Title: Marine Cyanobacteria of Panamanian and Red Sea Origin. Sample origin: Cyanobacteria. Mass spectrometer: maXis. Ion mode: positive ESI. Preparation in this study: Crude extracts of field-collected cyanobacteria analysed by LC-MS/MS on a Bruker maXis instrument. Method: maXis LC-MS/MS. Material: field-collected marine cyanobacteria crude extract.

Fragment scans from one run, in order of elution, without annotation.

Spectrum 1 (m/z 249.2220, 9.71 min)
Mass, RelativeIntensity
109.101, 15
111.078, 15
123.117, 20
125.094, 11
136.091, 15
151.073, 10
151.112, 15
153.128, 12
179.182, 10
181.156, 12
225.137, 15
233.224, 14
247.203, 29
249.222, 100

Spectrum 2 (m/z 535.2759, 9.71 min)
Mass, RelativeIntensity
276.120, 4
294.133, 4
433.203, 6
434.240, 5
435.254, 9
447.218, 11
448.220, 5
461.236, 4
463.288, 3
506.230, 5
507.274, 11
508.280, 6
533.251, 3
535.271, 100

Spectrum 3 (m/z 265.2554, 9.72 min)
Mass, RelativeIntensity
95.085, 4
97.062, 6
133.098, 3
139.113, 4
150.108, 3
150.135, 4
165.169, 3
167.145, 3
195.133, 3
227.237, 15
247.238, 6
249.238, 3
263.236, 20
265.253, 100

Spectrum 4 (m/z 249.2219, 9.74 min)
Mass, RelativeIntensity
105.072, 28
107.081, 21
109.124, 27
121.104, 37
125.096, 26
137.094, 23
151.147, 20
157.155, 23
177.093, 26
181.157, 23
247.168, 51
247.207, 28
249.220, 100

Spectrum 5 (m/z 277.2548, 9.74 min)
Mass, RelativeIntensity
91.057, 9
136.111, 13
147.120, 7
149.024, 22
149.133, 7
151.110, 15
151.148, 9
209.184, 11
245.222, 8
248.245, 8
254.197, 8
275.157, 6
275.235, 13
277.252, 100

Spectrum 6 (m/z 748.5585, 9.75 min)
Mass, RelativeIntensity
135.116, 12
184.072, 100
347.159, 13
563.540, 50
564.538, 14
565.549, 16
573.486, 42
574.489, 31
575.494, 22
577.519, 53
578.521, 47
745.490, 14
746.477, 13
746.599, 21

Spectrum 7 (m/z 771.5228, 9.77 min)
Mass, RelativeIntensity
146.984, 12
184.074, 100
185.073, 15
195.003, 44
477.307, 9
573.498, 9
577.520, 10
578.525, 9
589.556, 20
591.566, 9
767.490, 10
768.475, 17
769.498, 14
771.512, 27

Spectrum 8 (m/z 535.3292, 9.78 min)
Mass, RelativeIntensity
121.066, 11
149.061, 11
202.123, 17
213.071, 14
237.075, 12
276.122, 11
277.136, 13
284.296, 13
287.234, 12
306.280, 11
314.144, 10
508.289, 10
533.222, 18
535.323, 100

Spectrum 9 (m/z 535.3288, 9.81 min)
Mass, RelativeIntensity
167.070, 10
174.124, 6
193.047, 15
195.061, 6
202.124, 6
204.137, 7
213.079, 9
251.240, 14
276.124, 6
284.294, 13
294.135, 6
306.277, 10
425.219, 9
535.323, 100

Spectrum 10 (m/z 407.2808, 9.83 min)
Mass, RelativeIntensity
178.127, 8
183.026, 9
184.070, 8
185.062, 6
237.152, 8
242.185, 8
295.157, 24
306.289, 6
391.348, 12
402.341, 8
405.323, 22
407.277, 100

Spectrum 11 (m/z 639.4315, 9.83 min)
Mass, RelativeIntensity
219.174, 88
220.180, 39
274.142, 8
284.295, 21
304.139, 8
334.175, 10
338.157, 14
354.310, 10
420.164, 10
425.278, 9
472.262, 17
554.405, 9
636.415, 34
639.426, 100

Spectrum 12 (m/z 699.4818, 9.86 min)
Mass, RelativeIntensity
270.157, 8
284.296, 8
285.293, 8
337.102, 23
352.174, 12
407.267, 7
415.276, 9
563.545, 9
641.436, 7
687.968, 7
697.000, 21
697.494, 10
697.503, 9
699.474, 100

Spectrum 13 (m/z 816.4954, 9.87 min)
Mass, RelativeIntensity
184.073, 100
185.076, 5
294.129, 7
339.153, 6
536.386, 5
584.319, 5
645.368, 6
697.451, 5
756.458, 7
757.505, 5
812.628, 5
813.335, 4
813.633, 5
816.490, 20

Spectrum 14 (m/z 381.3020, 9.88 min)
Mass, RelativeIntensity
100.075, 3
149.022, 5
192.023, 4
240.107, 5
341.351, 4
343.257, 3
361.299, 5
362.786, 5
379.227, 5
379.297, 3
381.298, 100

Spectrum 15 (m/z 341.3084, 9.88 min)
Mass, RelativeIntensity
64.091, 6
125.129, 6
154.097, 6
176.015, 6
284.294, 100
285.299, 13
293.275, 4
301.252, 4
339.166, 5
339.248, 6
339.280, 5
341.305, 30

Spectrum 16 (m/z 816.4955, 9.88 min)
Mass, RelativeIntensity
125.001, 6
184.073, 100
185.076, 11
186.080, 6
372.175, 6
381.294, 6
589.478, 13
590.483, 10
644.337, 10
696.444, 9
756.468, 17
758.512, 8
814.477, 7
816.486, 29

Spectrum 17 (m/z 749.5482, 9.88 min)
Mass, RelativeIntensity
168.077, 12
184.073, 68
185.075, 17
337.109, 11
385.239, 24
563.534, 52
564.544, 13
574.495, 18
575.501, 11
577.515, 100
578.528, 16
746.479, 26
746.605, 11
749.544, 38

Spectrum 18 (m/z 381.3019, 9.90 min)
Mass, RelativeIntensity
341.244, 3
352.930, 3
363.331, 3
366.339, 2
378.330, 2
379.192, 4
381.298, 100

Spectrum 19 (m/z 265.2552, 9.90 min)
Mass, RelativeIntensity
107.091, 5
123.087, 4
135.118, 5
149.133, 7
153.125, 7
167.143, 3
181.183, 5
200.089, 5
207.070, 5
247.236, 8
248.235, 4
250.224, 7
263.236, 17
265.253, 100

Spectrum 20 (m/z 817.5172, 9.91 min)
Mass, RelativeIntensity
184.074, 100
185.079, 7
539.294, 5
589.473, 6
756.452, 7
815.488, 5
817.515, 14

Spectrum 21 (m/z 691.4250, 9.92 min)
Mass, RelativeIntensity
280.128, 3
331.168, 3
333.168, 6
334.164, 3
337.104, 5
346.207, 3
349.172, 3
381.300, 5
524.330, 3
621.418, 4
633.455, 3
689.492, 3
689.541, 4
691.417, 100

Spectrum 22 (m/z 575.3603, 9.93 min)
Mass, RelativeIntensity
185.065, 9
205.087, 27
206.087, 9
233.078, 9
251.091, 10
291.082, 13
463.230, 17
464.239, 8
572.389, 9
573.211, 16
573.427, 25
573.464, 9
573.476, 18
575.356, 100

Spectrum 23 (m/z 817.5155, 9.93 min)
Mass, RelativeIntensity
125.001, 6
184.073, 100
185.077, 7
815.494, 6
817.508, 8

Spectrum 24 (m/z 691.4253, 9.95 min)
Mass, RelativeIntensity
51.939, 3
150.067, 2
179.126, 2
184.073, 3
233.169, 2
244.164, 6
279.124, 4
333.171, 8
334.188, 2
521.339, 3
547.477, 2
548.482, 3
689.417, 4
691.418, 100

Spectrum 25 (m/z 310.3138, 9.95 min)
Mass, RelativeIntensity
121.111, 7
123.119, 7
142.122, 9
177.167, 9
209.117, 17
237.114, 11
268.271, 6
275.273, 13
276.292, 12
293.285, 12
294.283, 9
308.261, 7
308.292, 7
310.310, 100

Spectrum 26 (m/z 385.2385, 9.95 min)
Mass, RelativeIntensity
177.124, 7
355.671, 7
356.174, 7
383.269, 6
383.295, 16
385.234, 100

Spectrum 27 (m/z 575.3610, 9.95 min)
Mass, RelativeIntensity
159.082, 8
205.083, 21
251.092, 17
265.255, 8
279.225, 8
291.087, 10
403.211, 10
461.303, 8
462.278, 8
464.235, 8
572.392, 18
573.430, 27
573.482, 21
575.357, 100

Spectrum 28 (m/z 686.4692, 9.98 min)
Mass, RelativeIntensity
107.050, 37
205.117, 26
219.173, 33
279.120, 100
335.191, 30
367.137, 24
379.281, 28
391.292, 33
445.187, 44
501.246, 25
549.339, 26
558.312, 35
683.433, 27
686.469, 96

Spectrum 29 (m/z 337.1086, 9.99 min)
Mass, RelativeIntensity
153.076, 10
163.147, 6
224.125, 5
294.286, 7
295.211, 6
321.273, 5
335.105, 5
335.180, 12
335.222, 8
337.107, 100

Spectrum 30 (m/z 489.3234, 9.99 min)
Mass, RelativeIntensity
219.106, 5
309.260, 6
377.190, 11
378.193, 4
486.331, 4
486.390, 4
487.308, 7
487.383, 7
489.318, 100

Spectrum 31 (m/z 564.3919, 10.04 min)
Mass, RelativeIntensity
206.085, 7
212.127, 8
240.123, 16
258.134, 20
259.137, 6
261.160, 6
280.115, 7
370.260, 36
371.261, 12
392.239, 14
452.263, 11
482.380, 12
504.362, 15
564.385, 100

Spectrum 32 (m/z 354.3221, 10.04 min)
Mass, RelativeIntensity
113.079, 10
225.075, 9
294.722, 8
295.280, 21
296.286, 10
313.293, 38
315.290, 8
316.277, 7
317.243, 8
331.302, 100
332.304, 20
349.309, 13
350.314, 7
354.319, 40

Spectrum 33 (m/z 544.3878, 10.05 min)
Mass, RelativeIntensity
156.066, 35
161.060, 31
179.071, 40
185.081, 27
197.076, 22
207.066, 87
225.075, 77
245.101, 32
281.136, 39
338.204, 22
355.212, 45
370.261, 30
482.382, 100
483.385, 22

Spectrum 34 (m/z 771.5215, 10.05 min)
Mass, RelativeIntensity
124.997, 9
167.975, 8
184.073, 100
185.079, 12
195.003, 31
205.148, 8
208.153, 9
565.278, 8
590.564, 8
605.910, 8
767.489, 9
768.481, 15
769.495, 11
771.518, 56

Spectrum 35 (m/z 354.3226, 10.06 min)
Mass, RelativeIntensity
99.062, 11
101.041, 14
111.063, 15
125.135, 11
131.088, 17
295.284, 10
313.249, 9
313.291, 49
314.292, 9
331.301, 100
332.304, 36
333.301, 12
338.336, 8
349.309, 12

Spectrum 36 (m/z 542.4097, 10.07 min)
Mass, RelativeIntensity
156.065, 44
174.076, 32
183.066, 30
185.081, 21
207.066, 29
225.073, 72
240.117, 24
258.135, 55
281.136, 41
355.208, 43
370.263, 30
467.324, 20
482.382, 100
483.385, 48

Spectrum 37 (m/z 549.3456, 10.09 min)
Mass, RelativeIntensity
139.076, 13
161.060, 10
167.071, 17
179.070, 9
185.082, 19
207.065, 10
225.076, 15
377.192, 6
379.207, 7
489.318, 10
491.332, 5
546.376, 15
547.382, 8
549.341, 100

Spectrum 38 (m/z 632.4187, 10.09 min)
Mass, RelativeIntensity
205.086, 12
233.080, 12
244.133, 7
251.094, 13
262.141, 7
293.174, 6
308.152, 7
460.267, 7
520.282, 7
572.392, 16
573.393, 7
629.414, 6
630.403, 11
632.412, 100

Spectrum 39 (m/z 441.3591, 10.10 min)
Mass, RelativeIntensity
109.067, 25
135.047, 11
153.055, 25
157.049, 18
181.049, 100
181.076, 11
182.049, 13
199.059, 35
231.174, 12
237.113, 11
255.124, 53
256.125, 25
311.183, 20
441.354, 44

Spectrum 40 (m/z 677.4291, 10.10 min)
Mass, RelativeIntensity
220.157, 8
229.135, 9
247.134, 26
265.147, 9
331.116, 9
337.100, 7
453.173, 11
467.183, 6
505.269, 20
557.383, 7
558.400, 8
617.395, 11
675.401, 13
677.422, 100

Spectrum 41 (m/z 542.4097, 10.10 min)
Mass, RelativeIntensity
156.065, 32
163.110, 32
169.091, 31
185.080, 37
197.086, 51
225.075, 29
245.100, 29
264.123, 55
281.141, 28
370.266, 44
434.248, 35
435.260, 28
482.385, 100
483.394, 39

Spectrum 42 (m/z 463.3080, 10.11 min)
Mass, RelativeIntensity
141.055, 1
147.041, 1
207.068, 1
295.126, 1
351.176, 3
352.178, 2
353.195, 1
361.209, 1
460.326, 1
460.962, 1
461.339, 1
461.379, 1
463.303, 100

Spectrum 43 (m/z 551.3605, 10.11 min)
Mass, RelativeIntensity
137.059, 4
167.071, 5
179.071, 4
183.066, 5
185.082, 6
193.047, 4
207.064, 11
225.077, 9
377.199, 5
437.214, 4
548.380, 6
549.340, 99
549.484, 6
551.355, 100

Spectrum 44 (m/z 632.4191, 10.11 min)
Mass, RelativeIntensity
205.085, 9
211.097, 7
233.078, 7
234.147, 8
244.133, 8
251.089, 8
293.172, 12
294.173, 7
572.391, 11
573.397, 6
576.356, 6
629.411, 8
630.406, 22
632.413, 100

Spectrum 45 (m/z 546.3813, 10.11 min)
Mass, RelativeIntensity
137.060, 6
163.077, 4
165.053, 5
167.070, 4
179.070, 5
183.066, 9
207.064, 5
225.075, 6
377.193, 4
432.233, 4
434.255, 8
435.254, 4
544.360, 31
546.377, 100

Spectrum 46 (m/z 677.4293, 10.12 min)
Mass, RelativeIntensity
211.093, 55
277.096, 56
334.195, 88
335.209, 88
337.105, 89
393.149, 81
450.318, 55
463.304, 91
505.273, 100
546.430, 57
576.502, 81
675.401, 69
675.454, 75
675.805, 71

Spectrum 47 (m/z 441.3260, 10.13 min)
Mass, RelativeIntensity
109.065, 28
125.058, 6
141.055, 10
153.055, 19
157.049, 17
159.063, 9
181.050, 100
182.054, 11
199.060, 30
200.061, 6
255.122, 68
256.126, 8
271.192, 9
311.187, 32

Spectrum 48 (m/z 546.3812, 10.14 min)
Mass, RelativeIntensity
133.066, 4
137.062, 4
165.052, 6
183.063, 7
207.066, 6
357.232, 4
377.191, 4
434.247, 4
435.253, 5
489.316, 5
543.420, 4
543.451, 6
544.360, 19
546.376, 100

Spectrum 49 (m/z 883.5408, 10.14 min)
Mass, RelativeIntensity
301.173, 3
415.176, 4
463.308, 5
464.306, 5
527.295, 4
549.249, 6
550.331, 4
579.381, 4
591.266, 7
609.267, 22
750.556, 4
879.588, 4
880.582, 8
883.532, 100

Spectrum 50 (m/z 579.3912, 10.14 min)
Mass, RelativeIntensity
181.168, 8
250.057, 9
334.131, 9
352.256, 9
353.120, 11
355.134, 9
393.175, 8
467.260, 7
468.266, 11
518.379, 7
576.390, 19
577.372, 93
577.514, 37
579.387, 100

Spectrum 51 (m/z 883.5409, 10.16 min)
Mass, RelativeIntensity
219.173, 3
441.375, 5
463.306, 3
549.245, 4
559.252, 3
563.268, 3
577.380, 3
591.269, 5
592.265, 6
608.260, 3
609.271, 20
610.271, 5
880.595, 4
883.533, 100

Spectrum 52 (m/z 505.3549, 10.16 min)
Mass, RelativeIntensity
207.130, 4
347.235, 3
391.210, 3
393.224, 10
394.233, 3
463.354, 5
502.343, 3
503.332, 33
505.349, 100

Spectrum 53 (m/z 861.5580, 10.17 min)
Mass, RelativeIntensity
415.173, 100
471.237, 66
472.240, 31
527.298, 99
528.300, 52
549.344, 24
581.241, 26
637.297, 41
638.304, 23
675.357, 22
693.359, 60
694.362, 35
731.412, 31
749.430, 72

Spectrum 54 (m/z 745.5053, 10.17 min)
Mass, RelativeIntensity
184.074, 88
195.004, 32
295.160, 15
379.222, 20
551.364, 16
563.538, 30
564.542, 18
573.487, 53
574.488, 30
577.518, 29
663.493, 26
685.480, 21
743.481, 15
745.500, 100

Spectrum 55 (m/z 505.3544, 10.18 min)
Mass, RelativeIntensity
50.018, 8
221.142, 7
281.092, 10
333.160, 8
391.208, 17
393.230, 17
393.282, 8
463.355, 29
464.358, 13
464.404, 9
481.367, 9
482.364, 7
503.337, 67
505.349, 100

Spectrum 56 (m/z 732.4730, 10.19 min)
Mass, RelativeIntensity
184.076, 18
260.165, 12
272.165, 11
282.150, 12
300.157, 16
306.172, 12
318.172, 12
346.166, 16
589.556, 21
670.433, 12
671.436, 10
730.451, 100
730.570, 14
732.463, 75

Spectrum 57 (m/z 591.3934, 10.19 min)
Mass, RelativeIntensity
177.099, 5
299.058, 6
353.167, 8
355.076, 7
356.066, 7
366.152, 11
419.249, 8
450.413, 7
478.277, 12
479.263, 9
531.358, 7
589.282, 6
589.423, 8
591.386, 100

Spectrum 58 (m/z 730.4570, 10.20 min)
Mass, RelativeIntensity
184.073, 14
254.153, 11
260.163, 20
272.164, 11
300.160, 16
306.172, 20
318.170, 13
346.165, 42
347.167, 10
589.556, 13
670.427, 25
671.424, 13
672.442, 21
730.449, 100

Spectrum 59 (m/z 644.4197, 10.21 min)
Mass, RelativeIntensity
207.138, 9
234.147, 14
256.135, 7
274.143, 13
280.153, 9
292.152, 7
320.150, 10
472.265, 14
474.282, 8
534.302, 7
584.389, 15
585.393, 9
586.408, 11
644.413, 100

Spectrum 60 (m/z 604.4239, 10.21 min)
Mass, RelativeIntensity
223.152, 73
233.116, 90
279.090, 52
317.176, 45
323.161, 48
337.106, 64
379.137, 55
380.203, 70
418.290, 52
431.229, 47
474.347, 59
543.358, 75
547.417, 100
548.405, 37

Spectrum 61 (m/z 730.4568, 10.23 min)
Mass, RelativeIntensity
184.073, 5
260.164, 5
300.159, 13
306.169, 8
318.172, 7
346.164, 14
498.279, 6
589.553, 10
590.561, 6
610.408, 6
670.431, 10
671.432, 5
672.439, 7
730.450, 100

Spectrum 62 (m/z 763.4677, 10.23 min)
Mass, RelativeIntensity
133.100, 14
184.073, 52
195.002, 21
577.528, 21
577.550, 15
591.310, 15
700.466, 16
703.444, 22
704.432, 13
759.574, 14
760.500, 44
760.566, 17
761.498, 37
763.457, 100

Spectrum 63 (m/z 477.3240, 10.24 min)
Mass, RelativeIntensity
115.079, 4
148.071, 5
163.108, 3
171.066, 5
183.192, 4
197.078, 7
219.177, 4
236.130, 6
273.226, 5
365.195, 6
417.289, 3
475.335, 4
477.317, 100

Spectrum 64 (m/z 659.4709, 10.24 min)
Mass, RelativeIntensity
182.081, 17
208.107, 23
236.098, 15
279.081, 22
297.099, 24
353.166, 21
354.163, 23
442.281, 17
465.334, 22
466.290, 15
487.308, 14
490.295, 16
599.437, 16
659.466, 100

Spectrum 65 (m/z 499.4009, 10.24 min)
Mass, RelativeIntensity
191.103, 8
254.102, 5
497.497, 6
499.396, 100

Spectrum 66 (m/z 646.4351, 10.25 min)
Mass, RelativeIntensity
223.097, 10
234.149, 18
280.155, 9
302.138, 8
320.149, 9
472.267, 12
474.281, 7
532.288, 7
534.304, 8
584.391, 11
585.394, 9
586.405, 8
644.414, 100
646.429, 98

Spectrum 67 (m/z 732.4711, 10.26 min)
Mass, RelativeIntensity
184.076, 32
254.156, 10
300.158, 16
306.169, 23
346.164, 12
589.557, 25
590.560, 15
610.397, 11
670.422, 21
671.445, 10
672.443, 16
730.451, 85
730.569, 16
732.466, 100

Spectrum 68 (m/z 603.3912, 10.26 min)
Mass, RelativeIntensity
152.054, 10
215.103, 13
233.120, 13
251.130, 9
261.118, 13
319.114, 11
345.206, 10
431.248, 23
491.258, 12
543.367, 15
586.482, 10
600.318, 14
601.462, 43
603.385, 100

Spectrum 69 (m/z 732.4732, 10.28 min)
Mass, RelativeIntensity
175.133, 7
184.074, 20
260.163, 9
306.171, 18
346.166, 7
560.318, 11
589.556, 22
590.553, 16
671.454, 9
672.435, 15
673.446, 8
730.447, 52
730.581, 14
732.465, 100

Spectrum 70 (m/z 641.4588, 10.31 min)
Mass, RelativeIntensity
216.138, 29
234.149, 29
262.142, 43
278.139, 28
280.153, 77
340.172, 46
414.266, 28
472.268, 39
474.285, 42
477.318, 100
478.322, 33
534.300, 23
586.407, 26
639.433, 63

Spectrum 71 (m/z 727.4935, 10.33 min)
Mass, RelativeIntensity
214.154, 13
260.166, 13
271.187, 14
315.204, 15
361.212, 19
362.218, 14
388.244, 43
389.245, 14
477.316, 13
560.328, 13
589.557, 22
672.442, 21
725.457, 16
727.488, 100

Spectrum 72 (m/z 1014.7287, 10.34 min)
Mass, RelativeIntensity
477.318, 22
478.321, 6
500.369, 4
558.376, 21
559.377, 7
560.392, 100
561.395, 39
562.398, 8
563.356, 24
564.358, 4

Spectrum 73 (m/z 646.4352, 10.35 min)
Mass, RelativeIntensity
216.137, 5
234.148, 10
262.142, 11
280.154, 9
414.260, 7
474.280, 13
475.285, 4
526.385, 5
527.391, 5
586.408, 13
587.411, 4
643.453, 4
644.412, 16
646.428, 100

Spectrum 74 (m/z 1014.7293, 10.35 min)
Mass, RelativeIntensity
477.318, 15
558.376, 16
559.378, 5
560.392, 100
561.396, 33
562.398, 5
563.355, 13

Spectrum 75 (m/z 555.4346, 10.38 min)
Mass, RelativeIntensity
190.121, 26
206.118, 15
208.130, 25
209.116, 14
216.100, 16
218.115, 14
236.129, 100
252.123, 22
254.138, 63
279.157, 15
366.267, 45
391.280, 55
392.285, 17
448.267, 17

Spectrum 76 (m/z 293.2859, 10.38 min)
Mass, RelativeIntensity
97.068, 6
126.089, 4
155.104, 4
161.131, 5
179.187, 6
191.182, 5
196.180, 8
221.126, 6
255.271, 12
269.056, 7
291.189, 4
291.267, 14
293.285, 100

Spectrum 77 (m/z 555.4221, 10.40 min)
Mass, RelativeIntensity
163.112, 10
190.122, 19
234.112, 11
236.128, 52
254.140, 24
279.158, 13
303.155, 9
317.181, 10
366.265, 22
391.284, 42
392.283, 12
443.289, 13
448.265, 16
555.414, 100

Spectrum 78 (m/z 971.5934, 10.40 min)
Mass, RelativeIntensity
259.171, 14
443.240, 10
604.428, 9
659.458, 22
677.388, 12
733.419, 10
734.432, 20
898.514, 13
899.512, 9
938.588, 38
939.589, 27
940.603, 11
969.636, 9
971.588, 100

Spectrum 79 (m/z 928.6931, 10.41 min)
Mass, RelativeIntensity
219.173, 5
365.193, 5
474.356, 70
475.358, 20
476.364, 8
477.320, 100
478.323, 26
479.332, 12

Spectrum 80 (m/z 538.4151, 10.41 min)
Mass, RelativeIntensity
145.099, 10
148.115, 12
162.130, 11
171.069, 12
181.124, 26
190.124, 28
208.135, 13
209.120, 11
236.128, 100
237.131, 24
254.140, 61
282.281, 10
366.266, 31
367.268, 11

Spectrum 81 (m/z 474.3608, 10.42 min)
Mass, RelativeIntensity
125.059, 2
135.044, 1
153.055, 4
171.065, 5
250.106, 2
251.110, 1
283.191, 1
305.129, 1
305.171, 1
362.233, 6
363.234, 2
365.193, 1
472.340, 2
474.357, 100

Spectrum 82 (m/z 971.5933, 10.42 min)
Mass, RelativeIntensity
259.170, 9
369.208, 16
577.364, 10
578.378, 13
579.365, 9
640.256, 10
663.352, 9
677.382, 9
678.349, 11
733.430, 11
734.438, 14
938.584, 36
939.586, 28
971.587, 100

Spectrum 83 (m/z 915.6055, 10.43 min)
Mass, RelativeIntensity
203.106, 4
259.170, 100
260.170, 24
897.595, 4

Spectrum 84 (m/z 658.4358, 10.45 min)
Mass, RelativeIntensity
228.139, 7
246.149, 11
256.137, 4
274.146, 11
292.155, 14
310.165, 3
426.261, 4
486.281, 10
487.287, 4
538.385, 4
546.302, 4
598.406, 13
599.418, 4
658.430, 100

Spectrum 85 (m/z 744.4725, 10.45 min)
Mass, RelativeIntensity
184.075, 17
272.164, 8
282.148, 9
300.162, 9
318.173, 15
319.173, 9
336.181, 11
379.223, 10
512.297, 8
572.319, 9
573.492, 14
684.447, 12
685.472, 10
744.468, 100

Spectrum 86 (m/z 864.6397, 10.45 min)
Mass, RelativeIntensity
362.229, 5
365.194, 4
413.265, 9
472.342, 12
473.341, 6
474.357, 100
475.358, 31
476.362, 7
477.319, 77
478.322, 19
479.330, 6

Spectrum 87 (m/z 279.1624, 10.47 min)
Mass, RelativeIntensity
81.038, 6
98.940, 6
136.092, 5
137.094, 4
149.023, 100
150.024, 10
167.033, 13
236.170, 6
277.215, 5
277.254, 32

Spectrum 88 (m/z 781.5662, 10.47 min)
Mass, RelativeIntensity
301.142, 8
391.283, 76
392.286, 17
393.294, 7
413.267, 100
414.270, 24

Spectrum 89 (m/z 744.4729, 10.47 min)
Mass, RelativeIntensity
184.074, 25
272.164, 15
300.159, 11
318.171, 18
336.181, 14
379.224, 13
491.347, 12
563.534, 11
573.486, 17
663.494, 9
684.447, 22
685.471, 18
742.498, 9
744.463, 100

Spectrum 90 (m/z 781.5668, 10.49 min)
Mass, RelativeIntensity
301.141, 9
391.283, 77
392.285, 18
413.267, 100
414.270, 21

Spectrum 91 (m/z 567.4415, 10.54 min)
Mass, RelativeIntensity
174.128, 11
175.113, 30
202.123, 49
220.132, 26
230.119, 12
248.129, 83
249.133, 12
266.139, 100
288.119, 15
378.261, 34
379.274, 12
400.250, 24
460.266, 23
512.371, 28
